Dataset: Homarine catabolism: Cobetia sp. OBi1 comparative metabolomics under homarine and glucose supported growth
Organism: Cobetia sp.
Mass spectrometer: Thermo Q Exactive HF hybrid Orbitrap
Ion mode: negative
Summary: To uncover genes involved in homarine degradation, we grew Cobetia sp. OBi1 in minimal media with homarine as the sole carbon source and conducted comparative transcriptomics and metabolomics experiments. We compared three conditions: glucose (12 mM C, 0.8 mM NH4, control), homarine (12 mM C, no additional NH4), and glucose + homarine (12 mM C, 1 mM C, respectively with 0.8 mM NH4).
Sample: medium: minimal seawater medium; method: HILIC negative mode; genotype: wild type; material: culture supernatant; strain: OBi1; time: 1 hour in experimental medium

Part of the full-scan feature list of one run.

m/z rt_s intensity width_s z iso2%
94.992 594 1.1e5 36 - -
179.034 594 7.4e4 7 - -
162.959 594 7.1e4 7 - -
199.007 596 1.4e5 14 - -
122.967 596 6.4e4 6 - -
332.884 596 6.0e4 6 - -
248.080 597 9.4e4 30 - -
114.004 598 2.0e5 7 - -
138.019 600 2.4e5 34 - -
229.018 601 4.6e5 11 1 -
391.909 601 7.8e4 8 - -
114.934 601 6.9e4 14 - -
210.059 602 5.2e5 20 - -
148.112 602 1.3e5 18 - -
165.040 602 1.2e5 19 - -
93.018 602 1.0e5 15 - -
215.082 602 9.1e4 11 - -
100.003 602 6.7e4 9 - -
170.996 602 6.4e4 8 - -
111.019 603 9.2e4 16 - -
158.016 604 1.1e5 8 - -
258.922 604 8.9e4 17 - -
288.910 604 8.4e4 26 - -
61.001 605 3.7e5 101 - -
212.876 605 1.8e5 17 - -
211.279 605 1.7e5 49 - -
212.132 605 1.3e5 12 - -
93.018 605 1.1e5 26 - -
68.024 605 8.3e4 14 - -
185.083 605 8.3e4 8 - -
81.045 605 4.0e5 6 - -
82.029 605 3.8e5 8 - -
207.992 605 3.4e5 13 - -
186.078 605 3.3e5 6 - -
67.029 605 2.6e5 8 - -
489.035 605 2.5e5 81 - -
107.024 605 2.3e5 8 - -
138.066 605 2.1e5 23 - -
94.029 605 1.6e5 33 - -
93.008 605 1.6e5 14 - -
473.284 605 9.8e4 4 - -
146.097 605 6.7e4 7 - -
133.040 605 6.3e4 8 - -
123.019 605 6.3e4 4 - -
121.040 607 1.5e5 26 - -
165.078 607 1.2e5 10 - -
63.961 607 9.6e4 9 - -
193.014 607 7.8e4 8 - -
164.046 607 7.8e4 12 - -
116.959 607 6.4e4 12 - -
135.035 607 8.0e4 49 - -
129.055 608 1.1e5 37 - -
61.036 608 7.5e4 20 - -
232.025 609 1.2e5 23 - -
216.030 609 1.1e5 32 - -
336.328 609 8.6e4 30 - -
181.071 609 8.3e4 13 - -
117.928 610 1.1e5 66 - -
293.892 611 1.1e5 38 - -
175.061 613 3.4e5 15 - -
112.998 613 1.6e5 24 - -
157.011 613 1.4e5 49 - -
212.018 613 1.2e5 5 - -
203.093 613 1.0e5 21 - -
127.050 613 6.9e4 12 - -
122.035 614 3.1e5 6 - -
107.024 614 2.5e5 15 - -
125.035 614 1.8e5 11 - -
110.043 614 1.0e5 14 - -
234.933 614 9.6e4 38 - -
152.046 614 9.2e4 15 - -
166.061 614 9.1e4 10 - -
117.091 614 8.8e4 39 - -
104.024 614 8.5e4 10 - -
191.093 614 6.2e4 8 - -
313.931 615 2.9e5 123 - -
155.946 616 3.1e5 108 - -
134.972 616 8.4e4 23 - -
82.029 617 3.7e5 13 - -
65.997 617 2.7e5 15 - -
76.987 617 1.6e5 10 - -
167.057 617 1.0e5 14 - -
413.054 617 9.1e4 8 - -
150.030 617 7.3e4 6 - -
201.078 617 7.2e4 10 - -
234.921 618 1.6e5 89 - -
257.013 619 3.6e5 14 - -
225.089 619 9.6e4 14 - -
128.034 619 6.3e4 10 - -
124.039 620 8.6e4 10 - -
192.030 620 8.1e4 8 - -
112.039 620 7.1e4 7 - -
122.967 621 7.7e4 21 - -
239.140 621 7.4e4 12 - -
294.889 621 6.9e4 25 - -
89.013 622 8.1e4 11 - -
96.969 622 6.4e4 8 - -
206.163 623 1.2e5 115 - -
124.051 625 2.9e5 5 - -
96.008 625 1.3e5 49 - -
